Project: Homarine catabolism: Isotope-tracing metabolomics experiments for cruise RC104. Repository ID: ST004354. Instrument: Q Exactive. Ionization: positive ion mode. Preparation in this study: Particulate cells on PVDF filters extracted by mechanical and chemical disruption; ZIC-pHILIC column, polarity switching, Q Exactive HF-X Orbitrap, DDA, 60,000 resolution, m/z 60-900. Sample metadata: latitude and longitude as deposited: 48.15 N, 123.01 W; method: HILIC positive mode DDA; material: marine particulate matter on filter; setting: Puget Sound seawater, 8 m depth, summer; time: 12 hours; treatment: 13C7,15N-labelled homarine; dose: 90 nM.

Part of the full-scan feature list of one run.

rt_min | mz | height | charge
6.52 | 103.0545 | 2.9e4 | -
6.52 | 121.0843 | 2.6e4 | -
6.52 | 165.1385 | 1.1e4 | -
6.52 | 199.1076 | 9.3e3 | -
6.52 | 680.4797 | 9.1e3 | -
6.52 | 103.0505 | 8.8e3 | -
6.52 | 181.1626 | 8.7e3 | -
6.52 | 222.1487 | 6.8e3 | -
6.55 | 235.0802 | 1.3e4 | -
6.55 | 127.1247 | 1.1e4 | -
6.55 | 156.1018 | 8.3e3 | -
6.55 | 202.2164 | 6.9e3 | -
6.57 | 128.1310 | 4.2e4 | -
6.57 | 210.0500 | 9.8e3 | -
6.57 | 117.1024 | 8.7e3 | -
6.59 | 162.9068 | 8.1e3 | -
6.59 | 240.1704 | 6.8e3 | -
6.61 | 202.1800 | 1.3e4 | -
6.61 | 217.1064 | 1.1e4 | -
6.61 | 174.1852 | 9.7e3 | -
6.61 | 217.1585 | 9.6e3 | -
6.61 | 181.1698 | 6.9e3 | -
6.64 | 215.0889 | 8.4e3 | -
6.64 | 107.0494 | 7.5e3 | -
6.64 | 258.2789 | 7.3e3 | -
6.66 | 165.0757 | 1.5e4 | -
6.69 | 182.1021 | 3.0e4 | -
6.74 | 210.1335 | 1.8e4 | -
6.74 | 213.0933 | 7.6e3 | -
6.78 | 142.0862 | 1.2e4 | -
6.81 | 95.0495 | 1.2e4 | -
6.83 | 162.9069 | 7.5e3 | -
6.88 | 278.1166 | 9.9e3 | -
6.88 | 148.0965 | 7.9e3 | -
6.88 | 149.1170 | 7.2e3 | -
6.90 | 140.0494 | 7.3e3 | -
6.93 | 195.1225 | 9.7e3 | -
6.95 | 170.1174 | 8.1e3 | -
7.00 | 257.0700 | 8.6e3 | -
7.00 | 162.1122 | 8.2e3 | -
7.00 | 148.0964 | 7.3e3 | -
7.02 | 138.0428 | 2.6e4 | -
7.02 | 131.1624 | 1.1e4 | -
7.02 | 195.1227 | 1.0e4 | -
7.02 | 175.0016 | 1.0e4 | -
7.02 | 94.0530 | 9.6e3 | -
7.02 | 82.5377 | 7.6e3 | -
7.07 | 227.1024 | 2.2e4 | -
7.07 | 106.9718 | 8.8e3 | -
7.07 | 166.9748 | 7.1e3 | -
7.12 | 157.0832 | 4.3e4 | -
7.12 | 150.0774 | 3.5e4 | -
7.12 | 94.5460 | 2.9e4 | -
7.12 | 176.1281 | 1.8e4 | -
7.12 | 223.0339 | 8.6e3 | -
7.15 | 201.0522 | 2.2e4 | -
7.17 | 228.0977 | 3.1e4 | -
7.17 | 128.0695 | 1.1e4 | -
7.17 | 161.9987 | 1.0e4 | -
7.17 | 196.0637 | 8.3e3 | -
7.17 | 250.0796 | 7.5e3 | -
7.20 | 112.0871 | 1.6e4 | -
7.22 | 162.1123 | 2.4e4 | -
7.24 | 144.9274 | 4.0e4 | -
7.24 | 114.1109 | 3.2e4 | -
7.24 | 128.1434 | 8.3e3 | -
7.24 | 183.1603 | 7.6e3 | -
7.24 | 96.0641 | 7.1e3 | -
7.26 | 128.0696 | 4.2e4 | -
7.26 | 246.1446 | 1.2e4 | -
7.26 | 95.0493 | 1.1e4 | -
7.26 | 117.0660 | 1.0e4 | -
7.29 | 109.0763 | 3.8e4 | -
7.29 | 361.1601 | 3.3e4 | -
7.29 | 287.1510 | 2.4e4 | -
7.29 | 256.0587 | 1.0e4 | -
7.29 | 63.0641 | 9.1e3 | -
7.29 | 194.0812 | 7.9e3 | -
7.29 | 143.0395 | 7.0e3 | -
7.31 | 148.0967 | 3.0e4 | -
7.31 | 197.0920 | 2.3e4 | -
7.31 | 311.1405 | 1.1e4 | -
7.31 | 196.0802 | 7.8e3 | -
7.33 | 78.9563 | 1.8e4 | -
7.33 | 208.0967 | 1.2e4 | -
7.33 | 150.1124 | 1.0e4 | -
7.33 | 148.0392 | 9.2e3 | -
7.36 | 89.1078 | 4.2e4 | -
7.36 | 286.1413 | 2.4e4 | -
7.36 | 151.1440 | 2.2e4 | -
7.36 | 229.1215 | 1.7e4 | -
7.36 | 270.1208 | 1.3e4 | -
7.36 | 85.0514 | 1.3e4 | -
7.36 | 168.9459 | 1.1e4 | -
7.36 | 338.1600 | 9.7e3 | -
7.36 | 362.1634 | 8.0e3 | -
7.36 | 186.1964 | 7.6e3 | -
7.36 | 358.2332 | 6.7e3 | -
7.38 | 251.1024 | 2.4e4 | -
7.38 | 340.1547 | 1.7e4 | -
7.38 | 77.0733 | 1.2e4 | -
7.38 | 162.9289 | 1.2e4 | -
7.38 | 116.1072 | 9.1e3 | -
7.38 | 203.9555 | 9.0e3 | -
7.41 | 286.1414 | 2.2e4 | -
7.41 | 215.0881 | 1.3e4 | -
7.41 | 226.9363 | 1.2e4 | -
7.41 | 206.0456 | 1.1e4 | -
7.41 | 324.1047 | 7.9e3 | -
7.41 | 241.0817 | 7.8e3 | -
7.41 | 182.1651 | 7.5e3 | -
7.41 | 202.2164 | 6.7e3 | -
7.43 | 94.5459 | 3.6e4 | -
7.43 | 102.0342 | 3.1e4 | -
7.43 | 104.1073 | 1.4e4 | -
7.43 | 269.1129 | 1.1e4 | -
7.43 | 202.9215 | 1.0e4 | -
7.43 | 294.2061 | 7.5e3 | -
7.43 | 199.1691 | 7.2e3 | -
7.43 | 301.1390 | 7.2e3 | -
7.45 | 162.1123 | 2.6e4 | -
7.45 | 226.1072 | 1.8e4 | -
7.45 | 227.1752 | 1.3e4 | -
7.45 | 213.0940 | 8.2e3 | -
7.45 | 317.0778 | 7.9e3 | -
7.45 | 278.2023 | 7.6e3 | -
7.45 | 121.9732 | 7.2e3 | -
7.45 | 286.3938 | 7.0e3 | -
7.45 | 164.9813 | 6.7e3 | -
7.47 | 95.0494 | 1.3e4 | -
7.47 | 94.0530 | 9.5e3 | -
7.47 | 113.0478 | 8.5e3 | -
7.47 | 231.9289 | 8.0e3 | -
7.47 | 283.9025 | 7.2e3 | -
7.47 | 245.0952 | 6.7e3 | -
7.50 | 352.2591 | 7.3e3 | -
7.52 | 271.9965 | 8.6e3 | -
7.52 | 122.9698 | 8.3e3 | -
7.52 | 226.1036 | 7.9e3 | -
7.55 | 202.9178 | 1.2e4 | -
7.55 | 168.0688 | 7.8e3 | -
7.55 | 273.1264 | 6.7e3 | -
7.57 | 162.9843 | 1.0e4 | -
7.57 | 235.0902 | 9.8e3 | -
7.57 | 195.9743 | 9.8e3 | -
7.57 | 115.5573 | 9.6e3 | -
7.57 | 291.0682 | 7.5e3 | -
7.60 | 162.1123 | 3.1e4 | -
7.60 | 143.0107 | 1.0e4 | -
7.60 | 88.1126 | 1.0e4 | -
7.60 | 112.0620 | 9.8e3 | -
7.60 | 116.0021 | 8.2e3 | -
7.60 | 63.0641 | 7.9e3 | -
7.62 | 165.0638 | 1.1e4 | -
7.62 | 228.2069 | 1.1e4 | -
7.62 | 68.0501 | 1.0e4 | -
7.62 | 114.0552 | 9.7e3 | -
7.62 | 86.0844 | 7.7e3 | -
7.64 | 62.9824 | 4.4e4 | -
7.64 | 94.5460 | 4.1e4 | -
7.64 | 137.0266 | 1.9e4 | -
7.64 | 207.0589 | 1.8e4 | -
7.64 | 120.1019 | 1.4e4 | -
7.64 | 133.0989 | 9.9e3 | -
7.64 | 111.0668 | 8.6e3 | -
7.64 | 126.0413 | 7.1e3 | -
7.66 | 84.0579 | 3.1e4 | -
7.66 | 161.0920 | 1.9e4 | -
7.66 | 60.0581 | 1.5e4 | -
7.66 | 179.0636 | 7.1e3 | -
7.66 | 267.9762 | 6.8e3 | -
7.69 | 215.0878 | 1.1e4 | -
7.69 | 270.1478 | 1.1e4 | -
7.69 | 268.1542 | 7.2e3 | -
7.71 | 189.1233 | 2.8e4 | -
7.71 | 82.0143 | 2.5e4 | -
7.71 | 125.0710 | 1.4e4 | -
7.71 | 166.0710 | 1.3e4 | -
7.71 | 149.1171 | 7.9e3 | -
7.71 | 103.0506 | 7.8e3 | -
7.74 | 101.1077 | 2.3e4 | -
7.74 | 162.1124 | 1.9e4 | -
7.74 | 260.1506 | 1.9e4 | -
7.74 | 131.1179 | 1.5e4 | -
7.74 | 193.1546 | 1.3e4 | -
7.74 | 100.0793 | 1.3e4 | -
7.74 | 182.0819 | 1.2e4 | -
7.74 | 141.1385 | 1.2e4 | -
7.74 | 168.0253 | 1.1e4 | -
7.74 | 190.0896 | 8.6e3 | -
7.74 | 184.1807 | 8.3e3 | -
7.76 | 151.0351 | 3.2e4 | -
7.76 | 226.1588 | 2.2e4 | -
7.76 | 144.0654 | 1.9e4 | -
7.76 | 141.1134 | 1.5e4 | -
7.76 | 89.0714 | 1.2e4 | -
7.76 | 257.1493 | 1.1e4 | -
7.78 | 195.1227 | 2.0e4 | -
7.78 | 396.3946 | 1.7e4 | -
7.78 | 95.0860 | 1.5e4 | -
7.78 | 158.9860 | 1.2e4 | -
7.80 | 145.9854 | 1.5e4 | -
7.80 | 89.0602 | 1.1e4 | -
7.82 | 301.9849 | 2.6e4 | -
7.82 | 192.1229 | 2.4e4 | -
7.82 | 96.0812 | 2.4e4 | -
7.82 | 312.9999 | 1.5e4 | -
7.84 | 121.0938 | 2.3e4 | -
7.84 | 162.0760 | 2.3e4 | -
7.84 | 172.0967 | 1.6e4 | -
7.84 | 347.1807 | 1.3e4 | -
7.86 | 118.1027 | 3.5e4 | -
7.86 | 118.1066 | 2.8e4 | -
7.86 | 80.0500 | 2.3e4 | -
7.86 | 243.1531 | 1.9e4 | -
7.86 | 65.0267 | 1.8e4 | -
7.86 | 74.0607 | 1.8e4 | -
7.86 | 329.2795 | 1.8e4 | -
7.86 | 118.1296 | 1.8e4 | -
7.86 | 215.0888 | 1.6e4 | -
7.86 | 216.0961 | 1.6e4 | -
7.86 | 118.1484 | 1.5e4 | -
7.88 | 231.0283 | 3.7e4 | -
7.88 | 140.0681 | 3.4e4 | -
7.88 | 235.1650 | 3.2e4 | -
7.88 | 102.0553 | 2.4e4 | -
7.88 | 166.0497 | 2.1e4 | -
7.88 | 95.0494 | 1.6e4 | -
7.88 | 116.1072 | 1.4e4 | -
7.88 | 199.0925 | 1.1e4 | -
7.90 | 105.0450 | 3.6e4 | -
7.90 | 301.9870 | 3.5e4 | -
7.90 | 60.0581 | 2.6e4 | -
7.90 | 165.0639 | 2.6e4 | -
7.90 | 67.0423 | 2.3e4 | -
7.90 | 229.9942 | 2.0e4 | -
7.90 | 215.0887 | 1.9e4 | -
7.90 | 269.9739 | 1.2e4 | -
7.93 | 257.1527 | 4.2e4 | -
7.93 | 268.1036 | 2.0e4 | -
7.93 | 213.0943 | 1.5e4 | -
7.93 | 182.0671 | 1.3e4 | -
7.95 | 118.0194 | 4.1e4 | -
7.95 | 133.0719 | 3.1e4 | -
7.95 | 118.1147 | 1.9e4 | -
7.95 | 118.2064 | 1.8e4 | -
7.95 | 111.0442 | 1.6e4 | -
7.95 | 208.1695 | 1.4e4 | -
7.95 | 187.1076 | 1.1e4 | -
7.97 | 152.0564 | 4.0e4 | -
7.97 | 118.1226 | 2.2e4 | -
7.97 | 199.1804 | 1.6e4 | -
7.97 | 110.0716 | 1.5e4 | -
7.97 | 275.0985 | 1.4e4 | -
7.97 | 270.1478 | 1.2e4 | -
8.00 | 133.0317 | 4.5e4 | -
8.00 | 207.0589 | 2.3e4 | -
8.00 | 206.0249 | 1.7e4 | -
8.00 | 136.0618 | 1.7e4 | -
8.00 | 256.2632 | 1.7e4 | -
8.00 | 99.0557 | 1.3e4 | -
8.00 | 304.2478 | 1.0e4 | -
8.00 | 187.1263 | 1.0e4 | -
8.01 | 273.2533 | 1.6e4 | -
8.01 | 244.9344 | 1.3e4 | -
8.01 | 141.1133 | 1.2e4 | -
8.01 | 104.0531 | 1.1e4 | -
8.01 | 226.1800 | 1.1e4 | -
8.01 | 111.0668 | 9.2e3 | -
8.04 | 118.1046 | 1.8e4 | -
8.04 | 223.0963 | 1.4e4 | -
8.04 | 317.0776 | 1.3e4 | -
8.04 | 243.2065 | 1.1e4 | -
8.04 | 245.9684 | 1.0e4 | -
8.04 | 396.3944 | 9.1e3 | -
8.06 | 152.0566 | 4.2e4 | -
8.06 | 141.0310 | 4.1e4 | -
8.06 | 275.0907 | 3.6e4 | -
8.06 | 256.1289 | 2.5e4 | -
8.06 | 274.0567 | 2.4e4 | -
8.06 | 329.2795 | 1.5e4 | -
8.06 | 301.9887 | 1.3e4 | -
8.06 | 162.0760 | 1.2e4 | -
8.06 | 96.9577 | 1.1e4 | -
8.06 | 384.4024 | 1.0e4 | -
8.06 | 242.1576 | 8.5e3 | -
8.08 | 164.0566 | 4.1e4 | -
8.08 | 144.0654 | 1.4e4 | -
8.08 | 199.0058 | 1.1e4 | -
8.08 | 95.0859 | 1.0e4 | -
8.08 | 257.1491 | 8.4e3 | -
8.10 | 206.0965 | 2.2e4 | -
8.10 | 84.0579 | 2.1e4 | -
8.10 | 119.0604 | 1.6e4 | -
8.10 | 133.0635 | 1.3e4 | -
8.10 | 182.0811 | 1.3e4 | -
8.10 | 150.0266 | 9.0e3 | -
8.13 | 177.0545 | 1.4e4 | -
8.13 | 125.0710 | 1.2e4 | -
8.13 | 188.9415 | 9.0e3 | -
8.13 | 232.9630 | 7.3e3 | -
8.15 | 118.4192 | 3.0e4 | -
8.15 | 137.9838 | 2.5e4 | -
8.15 | 291.0692 | 1.7e4 | -
8.15 | 137.9802 | 1.3e4 | -
8.15 | 154.0862 | 1.1e4 | -
8.15 | 184.1808 | 9.6e3 | -
8.15 | 226.9364 | 8.7e3 | -
8.15 | 212.0740 | 7.9e3 | -
8.18 | 269.0878 | 2.8e4 | -
8.18 | 96.0448 | 1.7e4 | -
8.18 | 314.1455 | 1.5e4 | -
8.18 | 231.1337 | 1.1e4 | -
8.18 | 290.2686 | 1.1e4 | -
8.18 | 136.9461 | 8.6e3 | -
8.18 | 138.0266 | 8.5e3 | -
8.18 | 158.0964 | 7.4e3 | -
8.20 | 89.0714 | 1.3e4 | -
8.22 | 95.0495 | 1.7e4 | -
8.22 | 123.0488 | 1.1e4 | -
8.22 | 148.0392 | 1.1e4 | -
8.25 | 258.1447 | 1.3e4 | -
8.25 | 168.0253 | 1.1e4 | -
8.25 | 195.1216 | 8.7e3 | -
8.25 | 151.0963 | 6.8e3 | -
8.27 | 356.1910 | 1.8e4 | -
8.27 | 289.1755 | 8.2e3 | -
8.27 | 340.0285 | 7.4e3 | -
8.27 | 176.1433 | 7.3e3 | -
8.27 | 145.0720 | 7.0e3 | -
8.27 | 352.2591 | 6.8e3 | -
8.29 | 195.9743 | 2.0e4 | -
8.29 | 219.9892 | 1.8e4 | -
8.29 | 135.1016 | 1.2e4 | -
8.29 | 215.0882 | 1.2e4 | -
8.29 | 324.2166 | 9.1e3 | -
8.29 | 239.9638 | 8.3e3 | -
8.32 | 161.9987 | 1.1e4 | -
8.34 | 138.0656 | 2.6e4 | -
8.34 | 139.0500 | 2.4e4 | -
8.34 | 223.9865 | 1.5e4 | -
8.34 | 236.9530 | 1.2e4 | -
8.34 | 145.9854 | 1.1e4 | -
8.34 | 226.0213 | 7.7e3 | -
8.36 | 140.0211 | 2.7e4 | -
8.36 | 162.9843 | 1.3e4 | -
8.36 | 270.1479 | 1.1e4 | -
8.36 | 138.0844 | 9.1e3 | -
8.36 | 198.0091 | 8.8e3 | -
8.36 | 88.0220 | 6.9e3 | -
8.38 | 205.0970 | 4.0e4 | -
8.38 | 138.4752 | 1.5e4 | -
8.38 | 137.6363 | 1.5e4 | -
8.38 | 267.9762 | 1.4e4 | -
8.38 | 314.9975 | 1.3e4 | -
8.38 | 122.9699 | 8.7e3 | -
8.38 | 223.0207 | 8.2e3 | -
8.38 | 268.1541 | 7.2e3 | -
8.41 | 139.0519 | 4.5e4 | -
8.41 | 188.0705 | 3.3e4 | -
8.41 | 221.0232 | 3.0e4 | -
8.41 | 155.9817 | 2.5e4 | -
8.41 | 95.0496 | 2.2e4 | -
8.41 | 185.0770 | 1.7e4 | -
8.41 | 314.0007 | 1.1e4 | -
8.41 | 110.0603 | 1.0e4 | -
8.41 | 311.9658 | 8.8e3 | -
8.41 | 222.0239 | 8.5e3 | -
8.41 | 140.0042 | 8.4e3 | -
8.41 | 202.9214 | 8.2e3 | -
8.41 | 301.9889 | 7.6e3 | -
8.41 | 208.0930 | 7.4e3 | -
8.43 | 163.0327 | 3.0e4 | -
8.43 | 237.9871 | 2.5e4 | -
8.43 | 179.9967 | 1.3e4 | -
8.43 | 158.9860 | 1.3e4 | -
8.43 | 162.9290 | 1.2e4 | -
8.43 | 196.1080 | 1.2e4 | -
8.43 | 240.0219 | 1.0e4 | -
8.43 | 278.9946 | 9.4e3 | -
8.43 | 208.1001 | 9.3e3 | -
8.43 | 289.9581 | 8.3e3 | -
8.43 | 117.1024 | 7.7e3 | -
8.43 | 145.0971 | 7.4e3 | -
8.43 | 196.0803 | 7.4e3 | -
8.43 | 217.1068 | 7.3e3 | -
8.43 | 115.0602 | 7.1e3 | -
8.43 | 143.0551 | 6.8e3 | -
8.43 | 188.0917 | 6.7e3 | -
8.46 | 176.1280 | 2.9e4 | -
8.46 | 159.0916 | 2.1e4 | -
8.46 | 209.0519 | 1.5e4 | -
8.46 | 269.0102 | 1.5e4 | -
8.46 | 213.0944 | 1.4e4 | -
8.46 | 138.0853 | 1.1e4 | -
8.46 | 201.0388 | 7.8e3 | -
8.48 | 199.0413 | 2.6e4 | -
8.48 | 303.9587 | 1.2e4 | -
8.48 | 348.1418 | 1.1e4 | -
8.48 | 259.0079 | 9.8e3 | -
